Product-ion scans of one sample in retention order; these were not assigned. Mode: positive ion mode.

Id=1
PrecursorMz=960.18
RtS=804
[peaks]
942.1614:37 922.3562:17 871.1111:26 861.0698:46 846.9818:25
843.0762:100 828.4612:12 825.0686:10 778.9646:18 746.9045:68
734.0377:46 733.2329:96 729.0674:90 727.6821:13 720.0247:13
715.0928:94 706.6512:19 682.4158:14 650.0740:11 620.9542:22
619.5540:27 574.0803:10 570.8901:31 542.9734:23 501.0455:25
487.0594:36 383.7504:29 369.9449:66
//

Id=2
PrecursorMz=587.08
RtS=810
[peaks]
568.9917:69 558.9600:43 552.8007:6 542.9871:16 541.4851:6
539.0574:100 522.0249:6 493.7733:24 492.8234:5 485.4900:5
483.8569:7 475.9769:32 470.7581:6 449.8858:10 420.0110:20
401.7829:12 400.1719:6 368.0079:15 270.9067:8
//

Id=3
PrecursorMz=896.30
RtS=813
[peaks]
877.9965:11 797.1483:28 779.0879:34 683.1289:100 670.0498:39
665.2216:96 664.6116:4 641.9238:7 556.9316:34 556.2751:5
552.8215:6 528.9841:35 510.9520:4 486.9595:60 482.9042:9
468.9232:4 455.7850:4 409.8126:10 369.9493:61
//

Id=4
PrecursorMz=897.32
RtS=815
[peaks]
878.1179:17 868.3560:5 797.8921:5 797.0865:38 780.1226:5
779.1372:19 688.0779:5 683.2097:100 682.5076:12 671.0681:11
670.0371:59 669.4038:6 666.0630:16 665.1274:75 636.2994:5
565.9763:5 556.9232:38 553.1750:4 530.0784:8 528.9375:26
486.8618:39 430.1392:4 409.8074:24 369.8998:42 296.9400:4
//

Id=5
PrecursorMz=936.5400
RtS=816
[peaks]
919.2700:11 918.2888:26 872.9934:7 837.5067:7 836.2957:14
826.7345:5 820.1743:11 819.2753:32 818.3925:7 802.2133:5
775.2295:8 761.7958:4 724.2527:56 723.2939:100 705.4324:8
695.2524:5 658.1699:50 641.1288:4 639.9602:5 624.1086:6
605.9036:7 544.3585:6 525.2297:8 416.9913:4
//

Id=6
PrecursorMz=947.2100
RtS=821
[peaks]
927.9391:10 877.9802:9 847.0947:16 832.4066:4 829.1036:14
810.3712:24 770.1885:22 750.9175:4 733.9893:100 733.1340:53
725.3149:9 720.0039:61 716.4344:13 715.1647:52 692.9495:10
689.1785:9 668.0973:12 557.2170:21 530.0208:22 529.0728:21
486.9810:10 429.9557:14 388.2727:15
//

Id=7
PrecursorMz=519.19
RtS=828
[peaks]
502.2021:9 501.0060:64 492.0999:8 491.0403:100 476.0063:5
475.0477:16 473.8824:8 461.9390:19 450.8205:4 447.9316:17
436.0286:80 433.9382:31 430.0078:4 419.9852:6 418.1027:5
407.9771:8 405.9918:5 404.9832:41 393.8691:4 364.8148:26
336.9379:29 292.0983:5 289.9964:4 251.0051:4 222.9836:14
197.9758:10
//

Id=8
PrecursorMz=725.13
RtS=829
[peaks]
707.1178:44 612.0281:100 593.9724:23 568.1096:89 550.0581:19
520.0834:6 492.0464:8
//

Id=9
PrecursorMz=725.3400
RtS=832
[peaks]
708.0745:4 707.1362:40 613.0833:12 612.0179:100 594.0356:24
569.1809:10 568.0950:91 550.1096:20 518.0221:4 492.0848:8
407.0077:5
//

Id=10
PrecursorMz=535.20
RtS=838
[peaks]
518.1620:10 517.1427:100 507.0628:9 491.0619:8 490.0648:4
461.1541:5 449.9925:31 432.1330:4 424.0618:18 268.9545:6
//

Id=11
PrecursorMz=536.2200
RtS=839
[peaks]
518.1272:31 517.1235:100 507.1042:8 491.0703:9 490.0952:5
461.1311:7 450.9737:7 449.9756:33 425.1025:4 424.0370:16
406.0388:4 268.9618:6
//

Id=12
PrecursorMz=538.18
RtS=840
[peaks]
520.1218:36 519.1050:100 510.0079:5 509.0851:10 493.0829:10
492.0182:7 463.1381:6 453.0096:7 452.0262:28 451.2539:6
426.0403:11 270.9481:4
//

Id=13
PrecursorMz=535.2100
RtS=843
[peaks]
518.1570:16 517.1219:100 507.1102:7 500.9936:5 491.0853:10
490.0484:6 461.1390:6 449.9786:31 432.0251:4 424.0421:19
268.9753:8
//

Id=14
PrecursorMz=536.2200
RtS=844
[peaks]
518.1284:35 517.1154:100 507.1005:9 501.0463:4 491.0580:9
490.1102:5 461.1678:7 451.0336:6 450.0126:32 424.0957:16
268.9570:8
//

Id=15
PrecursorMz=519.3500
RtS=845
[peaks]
502.0756:37 501.1652:82 491.0859:89 490.0078:30 475.9440:20
474.9735:40 474.1535:19 473.2351:24 451.0833:18 447.8021:56
437.0603:64 435.8619:100 433.9363:34 432.7587:46 431.8510:20
429.0530:17 408.1880:19 407.0112:15 405.0421:95 390.0204:15
383.0010:16 381.9164:29 364.0229:19 308.9807:39 294.9319:34
269.8762:15 251.9883:18 222.9666:27
//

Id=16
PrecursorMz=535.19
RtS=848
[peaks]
518.1367:14 517.1414:100 506.9859:9 490.9542:7 450.9026:5
449.9664:33 423.9960:20 268.9451:8
//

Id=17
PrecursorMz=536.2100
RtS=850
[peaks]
519.1260:5 518.1521:32 517.1290:100 507.0839:10 491.0441:10
490.1066:4 461.0626:6 450.9594:7 449.9175:32 423.9704:17
268.8809:7 225.0628:4
//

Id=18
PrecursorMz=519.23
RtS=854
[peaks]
501.1262:100 500.0565:44 491.0931:27 490.0828:27 475.9670:61
475.0163:27 473.9438:33 447.1603:11 435.9261:32 435.0358:23
434.1334:41 433.0505:20 408.0337:89 407.0051:37 406.0082:17
391.0157:11 382.0304:8 364.9398:22 294.9932:12 252.9305:8
251.9411:29 250.8607:34 224.9395:22 223.9283:58 222.9617:57
198.9151:25 197.9597:31 197.0641:10
//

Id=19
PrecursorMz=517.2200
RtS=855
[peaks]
499.0188:46 489.0153:29 472.9255:26 446.0284:13 433.8702:36
431.9392:21 405.9927:44 405.0436:4 389.0193:7 362.8959:8
350.9717:7 333.0161:7 307.8965:8 276.8618:6 266.9105:7
250.7908:52 223.9973:4 222.9352:100 197.9793:36
//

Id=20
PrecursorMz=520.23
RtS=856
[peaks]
502.1395:37 501.0912:100 491.9326:12 491.0234:54 485.1472:10
477.0474:11 475.9601:79 474.9142:37 473.9534:10 447.9862:20
435.9924:49 434.9915:10 433.9716:37 408.9752:27 408.0100:93
407.0681:11 390.9799:9 365.0260:23 294.9442:13 252.8023:39
251.8644:13 250.8463:17 224.9404:54 223.9630:28 222.8963:12
199.8900:22 199.0845:15 197.9271:13
//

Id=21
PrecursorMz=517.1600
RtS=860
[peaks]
499.0344:43 489.0029:34 472.9418:26 446.0048:13 433.9029:30
431.9877:21 405.9869:38 404.9974:5 388.9493:4 362.9506:11
350.9382:9 307.8346:7 276.9194:5 250.7637:47 222.9185:100
197.9149:37 196.9693:8
//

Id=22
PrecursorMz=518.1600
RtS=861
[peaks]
500.0903:14 499.0220:40 490.0223:6 489.0276:27 473.9521:11
472.9542:22 446.0107:9 434.9429:6 433.8758:33 432.9767:6
431.9977:15 407.0110:7 405.9977:42 405.0178:7 389.0975:8
362.9878:9 351.9506:5 350.9261:10 333.0037:5 307.9127:6
276.9984:5 251.8676:5 250.7760:55 223.9056:16 222.9173:100
197.9136:34 196.9770:12
//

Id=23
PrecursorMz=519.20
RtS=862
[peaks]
502.3636:21 501.0306:66 500.0427:66 491.1530:16 490.0463:40
474.2047:27 472.0595:13 448.0175:20 435.8635:32 434.9286:42
433.9506:37 432.9344:29 414.8607:14 407.9819:31 407.0463:78
406.0010:33 389.7801:36 252.8749:27 251.8699:37 251.0047:41
250.2469:14 224.8622:35 223.9248:95 222.9034:100 222.2378:16
199.8384:13 198.9803:42 197.9389:38
//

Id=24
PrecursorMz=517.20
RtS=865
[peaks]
499.2002:47 489.0320:45 473.9042:5 472.9137:28 461.0018:5
445.9222:7 433.9743:25 433.0448:4 431.9720:42 405.9417:55
363.0756:7 333.2434:4 307.8641:9 294.1384:9 287.9116:5
276.9612:6 262.8429:6 250.7487:49 224.0474:7 222.9311:100
209.7538:8 197.8960:61
//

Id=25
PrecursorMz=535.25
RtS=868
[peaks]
518.0948:12 517.1211:100 516.0972:55 507.0234:16 506.0568:16
490.9977:23 490.0294:44 488.9889:15 461.1175:8 449.9917:25
449.0739:11 448.0625:5 424.0295:21 423.0488:13 421.9782:7
420.9443:8 338.0251:9 337.0416:6 293.8688:13 292.8954:14
268.9375:6 266.9602:21 265.9461:75 264.9950:57 199.9484:5
198.9055:32 197.9333:56 196.9466:37
//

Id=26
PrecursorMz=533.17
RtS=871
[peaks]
515.9897:7 515.0381:50 504.9753:17 488.9877:32 487.9657:7
447.9499:17 421.9771:19 420.0462:6 376.0350:5 336.9958:12
292.8488:16 264.9395:100 197.9426:33 196.9607:49
//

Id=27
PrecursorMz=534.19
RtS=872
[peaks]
516.0524:22 515.0725:59 505.0085:17 489.9786:8 488.9944:33
487.9782:8 448.0047:14 421.9513:16 419.9038:5 337.0278:11
292.8251:16 265.9750:15 264.9584:100 197.9412:36 196.9423:47
//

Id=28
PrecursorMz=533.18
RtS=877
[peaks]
516.0413:20 514.9800:60 505.0427:10 497.8558:4 490.0448:7
488.9774:38 449.0475:5 447.9794:11 424.0563:6 422.8611:8
421.9311:20 420.0966:5 349.9301:4 338.1125:6 336.8147:15
292.8566:20 265.9489:11 264.9229:100 197.8980:57 196.9366:74
//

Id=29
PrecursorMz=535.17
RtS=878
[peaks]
518.0961:26 517.1211:100 516.0554:6 508.2759:5 506.9714:8
492.2023:6 491.1125:4 489.9359:15 463.9442:5 461.1420:4
450.8638:11 449.8781:21 423.9263:22 389.9969:5 266.0867:5
264.9079:7 197.7929:4
//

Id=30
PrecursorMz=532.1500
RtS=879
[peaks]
514.9260:61 513.5229:6 497.1103:6 496.1987:16 488.9933:27
488.3397:12 465.0356:6 443.6774:9 422.8354:56 405.0118:37
401.4880:8 392.3011:6 386.9836:42 376.1685:8 375.1725:10
351.1487:5 350.2458:6 348.1604:11 347.4314:8 336.8445:11
331.1567:5 315.0278:5 314.1491:6 292.9896:17 264.8414:100
198.0071:39 196.9459:41 179.9072:5
//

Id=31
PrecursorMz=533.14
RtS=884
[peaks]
514.9983:38 488.9922:22 488.0713:12 486.9834:8 474.5090:5
464.5037:6 447.8107:5 424.0513:5 422.0036:13 406.0261:6
387.2158:15 368.9587:7 338.1875:5 320.0225:17 292.2920:12
281.2291:10 264.9874:100 197.8410:22 196.8105:12
//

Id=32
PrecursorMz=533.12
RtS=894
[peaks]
516.0469:6 515.0718:67 504.9445:10 489.8595:4 488.9620:33
487.8423:13 447.9785:17 421.9917:16 404.3652:5 336.9711:12
292.7701:21 265.9655:6 264.8938:100 197.9039:58 196.9562:58
//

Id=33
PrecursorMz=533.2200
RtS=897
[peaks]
516.1522:17 515.0801:68 505.8834:5 505.0064:19 490.0403:12
488.9683:33 488.0209:9 448.8395:5 447.8539:8 422.9133:4
421.8218:19 419.8967:7 337.0352:14 292.8633:22 266.0427:13
264.9413:100 197.9237:36 196.9416:45
//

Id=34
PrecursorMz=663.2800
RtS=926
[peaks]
645.2773:6 593.0415:10 592.0348:100 591.3890:8 549.2480:4
548.1138:52 501.9985:4
//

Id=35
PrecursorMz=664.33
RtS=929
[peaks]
662.6511:6 647.0557:100 645.0806:10 594.1782:10 593.0800:32
575.1150:11 550.0874:6 549.2214:35 502.8130:6 455.0475:14
308.8959:5 264.8948:9 234.7878:20
//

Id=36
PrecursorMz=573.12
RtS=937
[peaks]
515.1895:100 426.0214:15 420.5460:26 277.5355:25
//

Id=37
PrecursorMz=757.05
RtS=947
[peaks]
620.0334:5 451.5133:100 450.5535:72 408.7560:4 302.8392:12
//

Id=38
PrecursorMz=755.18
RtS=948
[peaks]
518.1453:6 450.3205:15 449.4706:100 408.9572:20 298.7404:35
//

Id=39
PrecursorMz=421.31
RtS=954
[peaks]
404.1548:23 361.3434:16 357.0042:8 348.9536:6 320.9874:100
261.0963:8 162.1546:7
//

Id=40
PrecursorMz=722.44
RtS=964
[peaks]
705.0657:100 660.9995:6 579.0767:6 334.8977:11 290.9500:11
//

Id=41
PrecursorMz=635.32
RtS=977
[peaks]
618.0659:100 617.2975:28 573.8845:9 530.1997:14 291.7854:4
290.8810:6
//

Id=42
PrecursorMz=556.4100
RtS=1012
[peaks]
540.0122:5 539.0758:100 450.7955:13 370.9023:10 352.9266:5
351.8597:4
//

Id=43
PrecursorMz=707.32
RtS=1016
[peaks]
595.0032:4 594.0592:100 593.4535:5 586.0957:11 550.1304:57
520.0786:4 492.0306:6 407.0037:4
//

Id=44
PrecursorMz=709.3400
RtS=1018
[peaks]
597.0835:20 596.0536:100 595.0842:78 594.0022:25 587.9512:12
587.0776:15 585.9961:9 571.6738:6 552.9872:8 552.0969:70
551.1228:40 550.0974:9 522.2168:4 518.9061:6 493.0065:4
406.9115:6
//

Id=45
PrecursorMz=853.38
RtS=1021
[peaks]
836.1989:5 835.1499:5 825.2661:9 762.2344:25 761.2510:100
759.1526:5 741.1359:28 740.1748:45 733.2255:7 717.2615:8
697.2219:23 696.2029:85 695.3467:7 678.2915:8 677.1956:9
586.1565:5 585.2615:4 575.1145:5 560.2034:15 518.1904:13
447.0917:4 405.1156:4
//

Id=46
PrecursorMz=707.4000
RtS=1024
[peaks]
689.0590:4 679.1433:6 676.9890:6 650.8071:6 595.0200:27
594.0532:100 586.0283:5 583.3417:5 576.2350:7 550.1548:53
492.8847:5 492.0595:19 474.0453:6 428.6605:5 406.7114:7
//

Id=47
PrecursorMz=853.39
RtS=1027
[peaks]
836.1404:6 826.1669:9 825.1847:11 762.2317:24 761.2349:100
759.2827:5 747.1748:5 741.1409:24 740.1897:49 717.0500:5
697.2566:28 696.2241:77 678.1720:6 653.0809:5 575.1633:10
560.0603:11 518.1420:14
//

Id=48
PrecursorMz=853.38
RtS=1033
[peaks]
835.1473:6 825.2458:11 762.2476:26 761.2131:100 759.2758:7
747.2291:7 741.1108:22 740.1676:49 733.2462:6 717.3469:4
697.2469:28 696.2723:73 695.3785:6 678.3337:7 677.2568:6
653.2358:5 586.2130:4 575.2812:8 561.1156:4 560.1904:14
518.1284:13 404.9880:5
//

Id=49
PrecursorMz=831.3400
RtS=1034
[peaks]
813.1472:89 803.1847:100 785.0776:44 767.2131:28 759.2770:31
738.9525:47 725.0254:59 721.3082:16 707.0183:17 697.1083:13
693.0637:13 681.1021:36 675.2288:16 673.7498:36 669.0535:14
667.1179:18 653.0369:54 628.9846:11 628.2411:12 616.9761:27
601.1121:19 589.1212:44 563.0607:50 535.1062:100 517.1995:30
509.9490:31 322.0052:14 260.7371:13
//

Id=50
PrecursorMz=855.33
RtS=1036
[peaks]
853.6265:6 836.2634:12 826.1730:6 763.2590:48 762.2371:100
761.2234:14 760.1417:6 742.1416:21 741.1866:25 740.0876:4
699.0605:6 698.2374:23 697.2156:28 696.2805:8 575.3417:4
561.2334:10 560.1165:10
//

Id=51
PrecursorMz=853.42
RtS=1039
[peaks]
836.1597:5 835.2305:9 825.2338:9 762.1449:22 761.1898:100
759.1545:10 747.3723:5 741.1714:24 740.2024:44 733.1299:4
697.2239:26 696.1965:69 695.2822:9 678.1787:6 677.1956:7
586.1641:4 575.2346:6 560.1226:10 518.1473:12 446.9287:5
//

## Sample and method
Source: Microcystis aeruginosa
Instrument: LCQ Classic
Dataset: Microcystis aeruginosa
